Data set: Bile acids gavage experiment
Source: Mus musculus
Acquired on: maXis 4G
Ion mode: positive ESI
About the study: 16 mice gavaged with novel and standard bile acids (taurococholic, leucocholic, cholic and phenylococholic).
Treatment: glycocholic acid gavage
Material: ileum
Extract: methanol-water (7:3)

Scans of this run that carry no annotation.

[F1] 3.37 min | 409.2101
ProductMz    Int.
147.1148     1.000
110.0753     0.907
120.0841     0.576
215.1358     0.529
130.0900     0.484
199.1817     0.458
129.1057     0.453
252.1078     0.405
296.1273     0.379
184.0745     0.354
86.1024      0.352
228.0617     0.343
260.1964     0.333
136.0800     0.323
159.0932     0.317
201.1232     0.301
251.1487     0.284
84.0848      0.264
229.1193     0.263
143.1207     0.262
212.1052     0.246
187.1463     0.241

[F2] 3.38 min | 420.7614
ProductMz    Int.
284.1230     1.000
129.1041     0.746
199.1808     0.678
159.0927     0.612
136.0796     0.575
120.0860     0.525
188.0709     0.500
147.1136     0.468
86.1025      0.448
130.0887     0.434
155.0837     0.431
110.0752     0.385
218.1497     0.335
201.1263     0.317
156.0794     0.292
397.2076     0.262
369.2135     0.253
143.1205     0.238
300.1515     0.229
205.0963     0.218
127.0906     0.208
186.0909     0.204

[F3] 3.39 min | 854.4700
ProductMz    Int.
668.3701     1.000
555.2869     0.512
651.3388     0.471
669.3712     0.399
854.4747     0.332
538.2608     0.230
556.2946     0.144
623.3489     0.125
228.1344     0.120
509.2777     0.118
427.2307     0.113
510.2717     0.109
527.2955     0.107
300.1545     0.106
229.1539     0.105
652.3470     0.102
356.1901     0.096
410.2048     0.096
425.1734     0.086
200.1010     0.086
540.3183     0.085
328.1567     0.083

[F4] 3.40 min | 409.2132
ProductMz    Int.
147.1145     1.000
110.0759     0.911
129.1056     0.754
159.0930     0.750
143.1200     0.708
136.0780     0.636
197.1304     0.583
201.1247     0.568
120.0846     0.558
229.1191     0.449
212.1036     0.448
86.1025      0.442
130.0890     0.412
260.1959     0.373
244.1672     0.353
156.0789     0.353
196.1437     0.347
171.1162     0.345
175.1203     0.344
252.1064     0.343
84.0862      0.338
187.1086     0.334

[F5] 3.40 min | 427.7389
ProductMz    Int.
185.1658     1.000
229.1554     0.898
213.1598     0.633
187.1083     0.609
217.1541     0.562
183.1505     0.257
173.1299     0.231
120.0832     0.204
86.1018      0.199
197.1287     0.195
215.1380     0.193
129.1061     0.176
171.1512     0.174
169.1350     0.173
200.1392     0.167
110.0757     0.164
230.1616     0.158
279.1355     0.157
199.1422     0.150
183.1109     0.126
214.1604     0.113
175.1236     0.102

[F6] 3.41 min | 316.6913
ProductMz    Int.
120.0848     1.000
188.0702     0.893
129.1049     0.884
130.0538     0.395
84.0511      0.336
197.1669     0.314
86.1012      0.310
84.0848      0.303
224.1757     0.301
146.0621     0.261
110.0741     0.237
217.1352     0.218
157.1367     0.199
201.1230     0.177
136.0774     0.171
242.1838     0.166
147.0738     0.162
147.1151     0.128
244.1634     0.128
131.0569     0.116
115.0916     0.115
156.0771     0.114

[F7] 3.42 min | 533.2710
ProductMz    Int.
147.0795     1.000
120.0833     0.943
294.1434     0.760
242.1503     0.469
159.0930     0.432
130.0538     0.391
201.1249     0.364
86.1015      0.342
143.1200     0.336
200.1388     0.280
189.0692     0.261
129.1057     0.254
212.1033     0.226
161.0767     0.224
215.1381     0.220
110.0744     0.205
183.1098     0.199
277.1212     0.194
173.1292     0.178
136.0770     0.177
303.1111     0.174
229.1211     0.172

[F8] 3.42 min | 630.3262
ProductMz    Int.
245.1116     1.000
391.1934     0.521
630.3224     0.366
229.1541     0.324
187.1088     0.322
215.1387     0.243
228.1329     0.199
244.1615     0.188
628.3287     0.150
284.1240     0.143
628.3661     0.130
230.1125     0.129
217.1183     0.122
342.2000     0.122
447.2569     0.119
227.1024     0.108
247.0726     0.107
244.1307     0.104
188.1109     0.104
376.1494     0.104
155.0847     0.102
392.1975     0.102

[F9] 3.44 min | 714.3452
ProductMz    Int.
714.3431     1.000
129.1045     0.531
186.1252     0.465
261.1220     0.306
273.1537     0.285
310.1747     0.263
454.2263     0.212
367.1961     0.208
120.0836     0.199
387.1642     0.169
329.1796     0.161
330.1479     0.118
245.1103     0.094
601.2941     0.090
348.1530     0.086
420.2200     0.083
136.0766     0.072
274.1186     0.071
455.2274     0.065
311.1770     0.064
262.1255     0.064
243.1358     0.063

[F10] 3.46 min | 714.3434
ProductMz    Int.
714.3428     1.000
186.1242     0.729
129.1039     0.520
261.1228     0.363
273.1530     0.325
120.0831     0.251
310.1750     0.234
367.1946     0.217
215.1409     0.206
329.1786     0.195
454.2259     0.193
229.1520     0.185
348.1494     0.155
387.1631     0.148
285.1542     0.141
274.1191     0.135
330.1471     0.125
332.1456     0.115
262.1249     0.105
155.0831     0.100
420.2219     0.100
245.1105     0.098

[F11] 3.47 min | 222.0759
ProductMz    Int.
162.0574     1.000
116.0539     0.651
134.0627     0.645
144.0468     0.570
117.0576     0.132
89.0428      0.113
107.0531     0.112
148.0421     0.095
163.0594     0.086
145.0506     0.084
92.0539      0.066
133.0558     0.059
106.0697     0.053
135.0690     0.033
111.0656     0.024
135.0515     0.023
95.0595      0.021
164.0583     0.020

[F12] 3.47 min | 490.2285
ProductMz    Int.
159.0932     1.000
201.1243     0.505
86.1017      0.290
155.1198     0.263
215.1397     0.241
110.0751     0.234
265.0851     0.228
143.1198     0.219
197.1306     0.203
136.0770     0.197
141.1044     0.177
287.1375     0.171
120.0855     0.170
144.0846     0.157
200.1397     0.155
185.1671     0.141
129.1063     0.134
132.0849     0.132
183.1139     0.125
243.1334     0.124
156.0823     0.116
242.1495     0.114

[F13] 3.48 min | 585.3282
ProductMz    Int.
230.0771     1.000
343.1592     0.295
300.1894     0.283
230.1509     0.174
529.3381     0.160
315.1659     0.155
229.1548     0.141
129.1048     0.130
231.0806     0.118
171.1515     0.110
202.0822     0.101
428.2880     0.099
215.1383     0.098
242.1493     0.092
301.1923     0.084
471.2177     0.081
199.1473     0.079
86.1019      0.076
272.1587     0.075
357.1744     0.074
528.2341     0.072
298.1383     0.068

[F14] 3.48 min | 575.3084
ProductMz    Int.
185.1656     1.000
213.1596     0.409
86.1012      0.188
358.1941     0.182
215.1399     0.181
201.1223     0.180
243.1348     0.142
258.1091     0.139
228.1362     0.135
129.1062     0.124
227.1036     0.124
101.0743     0.121
244.1295     0.116
575.3040     0.115
242.1467     0.113
365.2149     0.112
229.1493     0.109
229.1211     0.107
341.2185     0.104
359.1996     0.100
186.1687     0.092
136.0802     0.092

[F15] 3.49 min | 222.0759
ProductMz    Int.
144.0475     1.000
162.0555     0.758
116.0533     0.615
134.0631     0.439
89.0438      0.266
107.0540     0.145
148.0395     0.135
106.0688     0.134
163.0611     0.121
135.0661     0.120
92.0533      0.079
117.0567     0.074
145.0478     0.058
110.0749     0.056
154.0654     0.044
138.0648     0.039
154.0404     0.039
93.0591      0.037
119.0535     0.037
132.0804     0.034
140.0845     0.033
91.0630      0.030

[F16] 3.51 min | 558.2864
ProductMz    Int.
229.1539     1.000
413.7294     0.957
155.0830     0.828
205.1010     0.786
233.0951     0.756
160.0808     0.730
533.2800     0.695
272.1065     0.692
104.0568     0.540
558.2899     0.442
272.1701     0.425
201.1234     0.414
127.0898     0.408
414.2290     0.407
215.1396     0.391
426.2310     0.389
398.2367     0.380
229.1209     0.355
442.2386     0.319
183.1493     0.302
177.0554     0.300
265.1555     0.279

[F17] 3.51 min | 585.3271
ProductMz    Int.
230.0776     1.000
229.1546     0.399
300.1892     0.373
129.1064     0.280
343.1632     0.276
171.1502     0.258
230.1490     0.246
245.0761     0.205
243.1091     0.194
86.1013      0.191
376.1767     0.189
242.1493     0.188
217.1213     0.160
344.1754     0.156
216.0982     0.155
529.3246     0.152
199.1473     0.151
201.1225     0.151
302.1347     0.150
243.1345     0.149
585.3199     0.147
217.0828     0.146

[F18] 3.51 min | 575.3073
ProductMz    Int.
243.1328     1.000
374.1732     0.806
229.1188     0.585
215.1381     0.470
185.1654     0.416
334.1789     0.310
201.1258     0.310
245.1307     0.310
217.1374     0.259
244.1329     0.222
203.1395     0.202
228.1340     0.195
86.1018      0.193
229.1529     0.192
213.1604     0.185
356.1640     0.174
487.2577     0.165
200.1370     0.161
575.3066     0.155
225.1223     0.138
120.0841     0.122
375.1703     0.122

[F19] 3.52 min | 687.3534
ProductMz    Int.
229.1546     1.000
229.1197     0.444
201.1238     0.387
215.1394     0.289
230.1569     0.239
358.1620     0.183
129.1035     0.179
197.1312     0.178
159.0938     0.156
183.1520     0.149
459.2072     0.148
86.1013      0.139
279.1375     0.139
199.1089     0.129
187.1118     0.125
213.0876     0.125
185.1676     0.122
120.0836     0.112
243.1321     0.109
330.1883     0.104
185.0944     0.100
213.1610     0.100

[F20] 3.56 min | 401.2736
ProductMz    Int.
110.0751     1.000
120.0851     0.837
143.1210     0.688
86.1009      0.617
129.1050     0.530
159.0932     0.399
170.0620     0.300
212.1051     0.263
130.0678     0.259
116.0736     0.236
132.0838     0.165
103.0584     0.154
136.0786     0.148
125.0751     0.143
144.0868     0.140
84.0868      0.134
229.1582     0.133
111.0782     0.127
104.0591     0.125
287.1396     0.117
127.0903     0.115
175.1203     0.112

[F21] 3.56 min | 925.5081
ProductMz    Int.
922.0110     1.000
471.2543     0.617
925.5088     0.402
923.0176     0.337
472.2569     0.201
455.2570     0.086
342.1806     0.059
229.1552     0.056
908.4919     0.054
212.1017     0.053
482.2614     0.053
780.4377     0.051
215.1424     0.048
473.2626     0.047
325.1856     0.044
454.2296     0.043
907.4843     0.040
325.1440     0.040
584.3388     0.038
217.1162     0.037
453.2476     0.033
229.1177     0.030

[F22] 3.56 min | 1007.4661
ProductMz    Int.
515.2457     1.000
483.2520     0.721
1007.4673    0.494
516.2458     0.248
484.2517     0.157
380.1456     0.144
890.3820     0.122
398.1672     0.110
628.3375     0.110
1005.4733    0.100
526.2975     0.095
1004.5291    0.094
472.2543     0.086
1003.5154    0.081
498.2208     0.076
560.3119     0.072
491.2006     0.069
229.1562     0.068
643.3275     0.067
485.2568     0.065
629.3354     0.064
375.1959     0.061

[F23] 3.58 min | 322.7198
ProductMz    Int.
143.1207     1.000
187.1454     0.656
130.0892     0.420
147.1142     0.420
86.1007      0.274
197.1295     0.271
129.1050     0.264
260.1963     0.215
142.1228     0.187
215.1383     0.182
84.0878      0.120
144.1195     0.096
120.0848     0.093
188.1467     0.075
87.1043      0.070
204.1383     0.064
110.0738     0.061
152.1107     0.053
216.1477     0.053
159.0910     0.048
242.1836     0.047
310.2147     0.046

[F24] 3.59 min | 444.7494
ProductMz    Int.
215.1375     1.000
229.1546     0.755
230.1578     0.748
159.0923     0.658
197.1304     0.521
243.1362     0.504
187.1445     0.493
201.1238     0.477
129.1055     0.473
173.1309     0.471
86.1026      0.447
216.1428     0.429
185.1656     0.420
157.1352     0.370
110.0761     0.355
204.1357     0.339
120.0844     0.328
390.2104     0.326
143.0846     0.319
199.1811     0.312
143.1215     0.303
115.0921     0.297

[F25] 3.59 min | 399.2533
ProductMz    Int.
212.1034     1.000
229.1538     0.696
120.0839     0.558
143.1198     0.434
214.1195     0.427
147.0778     0.393
110.0754     0.377
130.0538     0.321
171.1154     0.210
325.1866     0.192
200.1424     0.190
129.1047     0.189
116.0743     0.173
86.1016      0.171
184.1095     0.165
186.1238     0.153
159.0927     0.135
235.1176     0.132
260.1572     0.123
280.1638     0.116
231.1673     0.106
183.1144     0.102

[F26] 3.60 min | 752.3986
ProductMz    Int.
752.3936     1.000
219.1356     0.377
348.1738     0.358
230.1127     0.300
545.2518     0.243
699.8737     0.204
528.2231     0.200
229.1550     0.172
644.3210     0.171
243.1329     0.170
86.1020      0.145
643.3389     0.144
446.1824     0.142
750.4069     0.142
215.1386     0.141
750.3393     0.136
700.3809     0.127
202.1211     0.125
749.3646     0.116
429.1634     0.107
330.1604     0.105
744.3915     0.104

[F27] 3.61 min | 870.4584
ProductMz    Int.
628.3285     1.000
598.3551     0.875
580.3436     0.645
870.4569     0.542
272.1610     0.491
398.1688     0.478
629.3340     0.365
581.3428     0.311
739.3635     0.292
640.2851     0.281
467.2620     0.277
570.3585     0.232
485.2738     0.229
497.2366     0.222
599.3535     0.218
545.2559     0.176
399.1754     0.157
481.2779     0.147
553.3473     0.141
371.2252     0.136
641.2967     0.129
285.1561     0.127

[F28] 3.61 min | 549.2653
ProductMz    Int.
219.1331     1.000
215.1400     0.768
201.1242     0.647
173.1277     0.539
229.1542     0.534
86.1024      0.521
230.0731     0.515
195.0860     0.499
187.1106     0.402
263.1409     0.380
197.1314     0.379
538.2275     0.375
444.2411     0.373
110.0734     0.348
202.0836     0.340
147.0792     0.329
136.0768     0.315
132.1052     0.314
229.1158     0.313
159.0887     0.294
286.1737     0.294
316.1651     0.293

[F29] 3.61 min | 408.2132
ProductMz    Int.
120.0853     1.000
110.0746     0.437
159.0945     0.395
136.0790     0.373
86.1026      0.334
129.1070     0.321
143.1196     0.289
215.1388     0.283
175.1196     0.187
158.0948     0.171
128.1100     0.164
227.1036     0.164
173.1288     0.163
205.0964     0.154
183.1124     0.153
112.0921     0.147
155.0826     0.141
146.0648     0.139
84.0847      0.138
147.1141     0.135
270.1071     0.121
167.0805     0.120

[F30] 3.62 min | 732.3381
ProductMz    Int.
732.3394     1.000
730.4074     0.141
120.0847     0.076
729.3992     0.076
215.1398     0.073
363.1856     0.053
187.1080     0.051
261.1228     0.050
528.2633     0.048
147.1150     0.045
129.1047     0.044
514.2857     0.044
641.3347     0.043
229.1520     0.042
616.3288     0.040
601.2791     0.037
615.3142     0.033
244.1358     0.033
502.2448     0.032
371.2320     0.032
344.1831     0.031
399.2202     0.030

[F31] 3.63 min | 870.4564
ProductMz    Int.
628.3289     1.000
598.3531     0.635
398.1634     0.630
580.3438     0.521
870.4600     0.412
629.3290     0.359
272.1583     0.297
497.2312     0.286
467.2618     0.282
485.2700     0.244
599.3553     0.223
285.1509     0.217
739.3575     0.215
640.2966     0.180
581.3569     0.162
341.2132     0.157
229.1548     0.148
229.1193     0.142
570.3583     0.139
399.1670     0.131
721.3486     0.126
371.2291     0.121

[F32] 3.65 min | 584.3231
ProductMz    Int.
183.1506     1.000
479.2541     0.812
211.1454     0.780
284.1958     0.675
479.7557     0.582
286.1750     0.388
229.1538     0.366
187.1075     0.258
247.1116     0.220
397.2811     0.209
584.3225     0.186
424.2149     0.171
230.1135     0.162
300.1898     0.151
480.2590     0.146
326.2076     0.146
308.1980     0.136
213.1600     0.131
129.1061     0.125
357.1768     0.116
212.1487     0.114
185.1290     0.113

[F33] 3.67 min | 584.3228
ProductMz    Int.
284.1951     1.000
479.2542     0.686
187.1078     0.684
183.1498     0.543
211.1459     0.448
479.7557     0.306
229.1550     0.302
397.2773     0.229
185.1303     0.223
247.1107     0.208
286.1750     0.198
285.1986     0.165
230.1146     0.147
300.1921     0.141
203.1036     0.122
227.1785     0.122
201.1233     0.106
215.1358     0.105
213.1590     0.102
584.3228     0.099
185.1653     0.098
86.1021      0.097

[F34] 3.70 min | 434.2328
ProductMz    Int.
345.2230     1.000
129.1045     0.556
175.1203     0.508
232.1411     0.424
102.0582     0.335
226.1197     0.311
147.0466     0.302
86.1029      0.289
120.0833     0.277
215.1142     0.260
245.0775     0.257
292.2008     0.232
188.0728     0.229
158.0912     0.221
217.0820     0.213
243.1445     0.206
204.1033     0.196
143.1203     0.187
185.0594     0.186
209.0924     0.176
159.0946     0.169
215.1396     0.168

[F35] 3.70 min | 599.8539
ProductMz    Int.
599.8568     1.000
230.1126     0.428
229.1573     0.331
171.1131     0.260
120.0840     0.216
272.1721     0.181
249.1235     0.171
514.8029     0.154
343.1949     0.147
229.1204     0.135
261.1589     0.131
187.0730     0.124
143.1242     0.123
243.1324     0.120
441.7680     0.104
441.2710     0.103
345.2119     0.102
205.0842     0.098
471.2403     0.097
201.1301     0.093
341.2150     0.093
357.1761     0.092

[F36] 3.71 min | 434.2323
ProductMz    Int.
345.2224     1.000
232.1387     0.710
226.1199     0.564
129.1061     0.461
204.1016     0.406
86.1022      0.394
175.1201     0.343
245.0790     0.296
120.0844     0.276
215.1131     0.258
102.0590     0.258
243.1453     0.225
159.0959     0.222
292.2017     0.217
209.0930     0.209
215.1368     0.206
217.0831     0.202
147.0467     0.192
231.0957     0.184
263.1402     0.183
282.0723     0.180
201.1230     0.163

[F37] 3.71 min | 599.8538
ProductMz    Int.
599.8563     1.000
230.1133     0.743
120.0852     0.406
229.1537     0.250
171.1146     0.248
215.1373     0.183
343.1983     0.172
261.1599     0.158
143.1212     0.143
371.2255     0.139
373.2063     0.126
272.1689     0.107
211.1442     0.101
514.7971     0.099
300.1880     0.098
245.1280     0.098
441.2629     0.092
187.0694     0.088
243.1328     0.087
213.1278     0.086
441.7673     0.084
229.1232     0.083

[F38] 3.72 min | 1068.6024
ProductMz    Int.
1068.6017    1.000
512.2719     0.104
1065.5278    0.080
302.1412     0.069
542.2981     0.060
599.3641     0.059
1066.5417    0.058
217.1199     0.055
406.1940     0.052
486.2462     0.052
474.2169     0.051
211.1413     0.051
263.1348     0.049
229.1220     0.046
229.1574     0.046
449.1895     0.043
302.1142     0.042
247.1051     0.042
591.3103     0.042
401.1797     0.042
357.2102     0.041
717.7997     0.040

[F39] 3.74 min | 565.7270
ProductMz    Int.
143.1205     1.000
120.0842     0.681
171.1152     0.409
241.0314     0.347
215.1378     0.258
277.1199     0.249
318.1731     0.218
249.1238     0.214
354.1120     0.204
229.1534     0.195
216.1029     0.163
219.1494     0.149
201.1229     0.147
233.1628     0.144
228.1323     0.138
86.1006      0.136
229.1161     0.121
444.2151     0.110
102.0598     0.108
261.1632     0.099
392.1475     0.094
129.1046     0.093

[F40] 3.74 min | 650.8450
ProductMz    Int.
143.1206     1.000
270.1806     0.787
171.1143     0.760
201.1254     0.317
637.2480     0.316
371.2303     0.258
225.1593     0.237
650.8426     0.204
215.1429     0.201
173.1303     0.172
229.1564     0.171
263.1430     0.142
569.2516     0.133
407.1917     0.132
187.1411     0.131
272.1631     0.129
467.2612     0.106
230.0777     0.099
203.1037     0.089
522.2205     0.089
159.0928     0.085
197.1288     0.085

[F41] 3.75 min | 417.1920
ProductMz    Int.
110.0754     1.000
120.0845     0.711
156.0791     0.675
136.0787     0.620
237.1255     0.360
86.1029      0.321
243.1089     0.313
235.1206     0.303
159.0941     0.292
129.1053     0.240
207.1223     0.217
171.1140     0.180
143.1190     0.178
166.0622     0.155
371.1681     0.153
201.1241     0.152
302.1517     0.151
147.1124     0.146
116.0718     0.141
187.1078     0.140
187.0793     0.135
199.1810     0.134

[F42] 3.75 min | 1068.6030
ProductMz    Int.
1068.6075    1.000
1065.5486    0.322
229.1528     0.199
208.0618     0.185
512.2731     0.152
1066.5476    0.123
204.0842     0.116
263.1438     0.111
334.1019     0.109
959.5121     0.108
471.2452     0.107
227.1077     0.105
341.2135     0.102
640.3351     0.101
455.2506     0.100
817.3427     0.099
473.2286     0.097
951.4620     0.097
538.2484     0.096
495.2219     0.093
1032.1023    0.091
352.0908     0.090

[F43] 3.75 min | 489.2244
ProductMz    Int.
263.1386     1.000
120.0841     0.850
136.0796     0.718
237.1226     0.699
229.1555     0.428
110.0749     0.400
143.1207     0.394
171.1157     0.364
129.1039     0.359
200.1400     0.359
320.1607     0.352
201.1247     0.325
235.1182     0.313
185.0910     0.280
159.0939     0.272
188.0719     0.269
320.1224     0.269
245.1243     0.268
86.1036      0.264
205.0978     0.262
217.1329     0.246
211.1437     0.230

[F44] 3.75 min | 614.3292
ProductMz    Int.
229.1540     1.000
285.1549     0.957
244.1295     0.775
384.2213     0.523
328.2230     0.331
215.1403     0.312
612.3730     0.260
286.1582     0.221
314.1692     0.212
229.1196     0.190
201.0879     0.169
257.1628     0.169
357.2106     0.162
230.1596     0.159
86.1030      0.150
399.2627     0.130
385.2220     0.117
243.1328     0.116
356.2131     0.114
183.1487     0.111
329.2263     0.109
201.1244     0.106

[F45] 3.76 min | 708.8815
ProductMz    Int.
708.8845     1.000
243.1334     0.848
261.1449     0.638
230.1156     0.548
428.2474     0.548
486.2514     0.501
429.1621     0.391
528.2337     0.371
699.8850     0.289
446.1874     0.247
229.1180     0.245
644.3236     0.225
202.1181     0.222
700.3771     0.194
545.2551     0.191
229.1550     0.184
537.3357     0.181
429.2505     0.171
244.1354     0.159
706.3763     0.159
360.2115     0.148
86.1020      0.144

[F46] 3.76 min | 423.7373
ProductMz    Int.
120.0829     1.000
213.1248     0.684
129.1069     0.393
235.1155     0.304
143.1205     0.302
201.1239     0.272
215.1406     0.258
360.1895     0.258
110.0732     0.255
405.2143     0.233
243.1419     0.218
400.1622     0.210
86.1012      0.198
187.1055     0.188
167.1166     0.187
102.0592     0.177
268.1640     0.173
84.0868      0.171
166.0644     0.171
197.1246     0.157
130.0702     0.154
157.1355     0.152

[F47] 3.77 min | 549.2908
ProductMz    Int.
146.0835     1.000
259.1644     0.469
120.0842     0.446
116.0745     0.256
187.1098     0.232
86.1009      0.177
263.1346     0.161
100.0789     0.161
287.1599     0.161
169.1352     0.148
156.0806     0.143
110.0739     0.136
159.0928     0.135
181.1019     0.128
197.1293     0.127
136.0773     0.121
201.1234     0.108
175.1189     0.104
147.0873     0.099
183.1491     0.096
213.0890     0.089
219.1486     0.079

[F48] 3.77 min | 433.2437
ProductMz    Int.
120.0830     1.000
136.0785     0.840
159.0946     0.793
129.1069     0.766
173.1284     0.555
209.0921     0.506
110.0753     0.456
187.1057     0.450
86.1019      0.449
102.0587     0.409
244.1294     0.397
130.0906     0.396
226.1192     0.362
143.1226     0.357
84.0862      0.310
229.1522     0.299
130.0663     0.297
185.1656     0.261
239.0790     0.248
132.0826     0.234
345.2274     0.231
201.1223     0.228

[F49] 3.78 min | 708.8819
ProductMz    Int.
243.1340     1.000
708.8832     0.760
428.2507     0.647
261.1458     0.589
230.1161     0.489
486.2573     0.458
528.2294     0.315
446.1869     0.278
545.2572     0.265
537.3436     0.258
360.2064     0.245
202.1219     0.229
429.1584     0.211
244.1383     0.206
229.1192     0.189
700.3855     0.189
699.8770     0.185
526.3223     0.179
513.3039     0.175
215.1397     0.174
102.0598     0.170
263.1416     0.169

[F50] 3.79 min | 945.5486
ProductMz    Int.
945.5500     1.000
229.1545     0.026
263.1365     0.019
343.1562     0.019
441.1825     0.016
943.9807     0.016
943.5533     0.015
329.1797     0.015
555.3101     0.014
943.5085     0.014
471.2480     0.014
616.3320     0.014
417.2069     0.013
585.3017     0.013
341.1842     0.012
377.1606     0.012
525.2972     0.012
626.3737     0.012
412.2126     0.012
204.0877     0.012
696.3633     0.012
545.2731     0.011

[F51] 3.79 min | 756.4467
ProductMz    Int.
229.1550     1.000
528.2962     0.422
302.1370     0.353
415.2164     0.352
510.2932     0.214
344.1799     0.195
300.1926     0.175
215.1401     0.169
227.1758     0.156
199.1811     0.145
756.4406     0.131
529.2984     0.119
328.2206     0.116
500.3051     0.111
326.1736     0.109
230.1602     0.105
439.2534     0.103
187.1094     0.100
511.2911     0.093
243.1335     0.085
571.3196     0.084
231.0983     0.083

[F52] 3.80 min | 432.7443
ProductMz    Int.
120.0839     1.000
86.1017      0.558
129.1059     0.532
263.1394     0.476
201.1226     0.458
159.0947     0.447
173.1314     0.437
229.1540     0.430
110.0751     0.380
143.1200     0.348
215.1388     0.342
227.1051     0.319
116.0735     0.290
345.2215     0.282
136.0800     0.267
205.0995     0.254
188.0708     0.244
171.1155     0.243
147.1161     0.227
183.1510     0.217
215.1053     0.211
177.1035     0.205

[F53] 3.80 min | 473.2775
ProductMz    Int.
120.0843     1.000
143.1205     0.796
314.6925     0.513
171.1144     0.480
185.0939     0.221
331.2078     0.216
444.2914     0.204
298.1765     0.170
388.2254     0.169
315.1918     0.162
175.1211     0.150
217.1341     0.150
232.1404     0.115
229.1544     0.105
280.1650     0.104
157.1009     0.096
245.1283     0.091
201.1258     0.087
314.1823     0.082
86.1028      0.079
215.1146     0.077
121.0881     0.068

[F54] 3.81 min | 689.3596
ProductMz    Int.
216.0981     1.000
171.1145     0.959
319.1417     0.769
270.1813     0.746
329.1816     0.652
215.1381     0.621
201.1232     0.579
262.1189     0.546
143.1194     0.515
315.1664     0.474
205.0977     0.467
159.0925     0.463
420.1864     0.453
297.1576     0.453
400.2533     0.426
428.2433     0.401
371.2293     0.391
245.0908     0.355
385.1479     0.355
263.1394     0.344
258.1453     0.318
229.1545     0.299

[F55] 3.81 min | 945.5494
ProductMz    Int.
945.5498     1.000
229.1572     0.096
513.3022     0.067
263.1373     0.059
943.4971     0.051
213.1597     0.041
571.3191     0.041
472.2779     0.036
208.0656     0.036
229.1239     0.034
203.0990     0.034
234.1050     0.034
660.3745     0.032
272.1591     0.031
264.1458     0.031
514.3003     0.031
942.5283     0.028
406.1767     0.028
261.1363     0.027
342.2315     0.027
583.3089     0.027
247.1407     0.026

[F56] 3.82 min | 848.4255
ProductMz    Int.
542.2797     1.000
513.2922     0.447
514.2857     0.444
846.4388     0.438
848.4252     0.432
543.2797     0.361
807.9999     0.318
845.4598     0.311
328.1870     0.266
443.2194     0.264
472.2386     0.236
229.1550     0.229
455.2451     0.224
846.3864     0.221
471.2586     0.185
515.2891     0.175
845.4073     0.175
215.1109     0.168
844.4760     0.160
304.1710     0.156
500.2255     0.153
809.0095     0.146

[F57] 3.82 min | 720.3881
ProductMz    Int.
247.1456     1.000
360.2263     0.626
219.1505     0.606
243.1336     0.491
232.1293     0.372
248.1432     0.335
215.1408     0.292
361.1721     0.288
159.0938     0.270
720.3967     0.251
229.1563     0.244
343.1575     0.236
489.2704     0.232
244.0936     0.225
120.0861     0.223
357.1761     0.223
474.2581     0.211
358.1521     0.203
183.1510     0.188
603.2982     0.187
457.2342     0.183
280.1273     0.182

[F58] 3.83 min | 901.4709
ProductMz    Int.
397.2426     1.000
187.1086     0.767
901.4746     0.358
715.3765     0.341
505.2394     0.265
229.1552     0.252
398.2469     0.171
188.1146     0.146
506.2480     0.141
406.1718     0.141
575.2819     0.107
211.1490     0.095
716.3784     0.095
215.1384     0.091
477.2424     0.090
513.2957     0.085
488.2151     0.084
399.2493     0.080
496.3124     0.077
602.2927     0.065
378.1706     0.060
228.1356     0.056

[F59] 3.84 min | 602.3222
ProductMz    Int.
185.1291     1.000
157.1367     0.979
229.1557     0.867
371.1896     0.853
300.1544     0.673
263.1393     0.553
215.1413     0.501
229.1173     0.407
230.1145     0.382
314.1698     0.381
201.1245     0.374
373.1936     0.354
242.1510     0.352
342.2020     0.334
357.1768     0.328
372.1939     0.318
243.1351     0.296
228.1332     0.291
86.1021      0.289
211.1417     0.281
270.1057     0.276
199.1791     0.268

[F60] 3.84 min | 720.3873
ProductMz    Int.
247.1447     1.000
229.1550     0.649
219.1500     0.483
215.1385     0.430
243.1306     0.430
86.1021      0.407
343.1603     0.360
244.0910     0.341
232.1300     0.335
360.2269     0.334
361.1658     0.324
357.1728     0.320
159.0947     0.315
147.0775     0.307
216.0984     0.274
358.1617     0.267
390.1935     0.267
244.1307     0.258
136.0790     0.229
604.3088     0.209
227.1046     0.206
200.1425     0.202

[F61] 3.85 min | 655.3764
ProductMz    Int.
471.2545     1.000
147.0791     0.673
260.1611     0.499
212.1038     0.346
325.1859     0.266
472.2585     0.263
584.3384     0.232
130.0530     0.186
454.2290     0.176
296.1978     0.149
201.1256     0.113
297.1963     0.111
513.3047     0.102
385.2434     0.095
585.3394     0.084
229.1558     0.082
314.2070     0.076
655.3762     0.075
215.1378     0.074
327.2004     0.074
455.2333     0.070
408.1363     0.069

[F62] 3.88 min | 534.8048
ProductMz    Int.
335.2358     1.000
460.2516     0.826
478.2602     0.570
263.1383     0.391
461.2546     0.368
171.1159     0.334
336.2416     0.328
479.2645     0.286
159.0954     0.261
245.1497     0.256
86.1020      0.246
253.1532     0.242
516.3165     0.227
317.2234     0.220
175.1194     0.212
120.0830     0.211
353.2484     0.208
496.2731     0.191
393.2122     0.189
211.1442     0.183
273.1424     0.166
417.2434     0.162

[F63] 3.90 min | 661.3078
ProductMz    Int.
284.1955     1.000
215.1398     0.983
143.1201     0.884
171.1141     0.751
385.2457     0.512
229.1533     0.336
447.2600     0.291
302.1706     0.289
661.3063     0.284
637.2436     0.278
261.1600     0.244
272.1602     0.235
147.1149     0.221
576.2587     0.205
187.1465     0.188
447.2287     0.181
86.1003      0.159
522.2221     0.152
285.2029     0.147
576.7587     0.141
201.1222     0.134
233.1656     0.134
